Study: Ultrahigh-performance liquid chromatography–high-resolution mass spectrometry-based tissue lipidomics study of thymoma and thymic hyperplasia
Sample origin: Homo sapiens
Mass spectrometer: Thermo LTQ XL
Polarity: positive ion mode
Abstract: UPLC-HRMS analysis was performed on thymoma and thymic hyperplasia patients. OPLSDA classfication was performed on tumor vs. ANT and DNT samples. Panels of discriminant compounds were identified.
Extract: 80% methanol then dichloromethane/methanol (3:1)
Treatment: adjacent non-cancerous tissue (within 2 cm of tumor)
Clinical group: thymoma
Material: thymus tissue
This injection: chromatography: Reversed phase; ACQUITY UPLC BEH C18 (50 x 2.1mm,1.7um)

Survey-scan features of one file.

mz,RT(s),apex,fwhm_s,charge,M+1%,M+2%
539.400,122,3.6e3,9,2,76,-
801.572,122,3.5e3,8,-,-,-
879.530,122,3.3e3,6,-,-,-
769.668,123,2.9e4,9,-,-,-
788.674,123,6.8e3,10,1,44,-
856.567,123,6.0e3,18,1,38,-
497.264,123,5.8e3,12,-,-,-
413.303,123,4.4e3,8,-,-,-
473.302,123,3.2e3,10,-,-,-
504.404,125,1.3e4,12,1,22,-
218.211,125,3.8e3,108,-,-,-
503.408,125,3.4e3,12,-,-,-
605.302,125,3.0e3,11,-,-,-
948.714,126,5.6e3,8,1,44,-
483.374,126,4.3e3,8,2,52,-
524.428,126,3.8e3,8,-,-,-
1012.710,128,2.0e4,10,1,50,17
166.086,128,4.7e3,10,-,-,-
117.138,129,4.9e4,51,-,-,-
112.075,129,8.1e3,57,-,-,-
518.170,129,6.4e3,7,1,32,-
506.417,129,3.6e3,15,-,-,-
1016.741,130,1.7e4,9,1,50,21
240.180,130,1.1e4,90,-,-,-
818.587,131,9.9e3,10,-,-,-
603.416,131,6.0e3,8,1,41,-
904.688,131,5.2e3,10,1,72,-
102.125,131,4.1e3,9,-,-,-
143.081,131,3.3e3,6,-,-,-
102.128,132,4.6e3,8,-,-,-
184.073,132,3.2e3,111,-,-,-
860.663,134,5.1e3,10,1,46,-
144.065,136,3.8e3,42,-,-,-
968.684,137,1.7e4,9,1,56,18
622.442,137,3.4e3,10,-,-,-
521.116,138,3.4e3,8,1,38,-
145.169,139,6.6e4,25,-,-,-
972.715,139,1.8e4,8,1,48,15
756.550,139,3.5e3,7,-,-,-
566.173,140,2.0e4,8,1,31,17
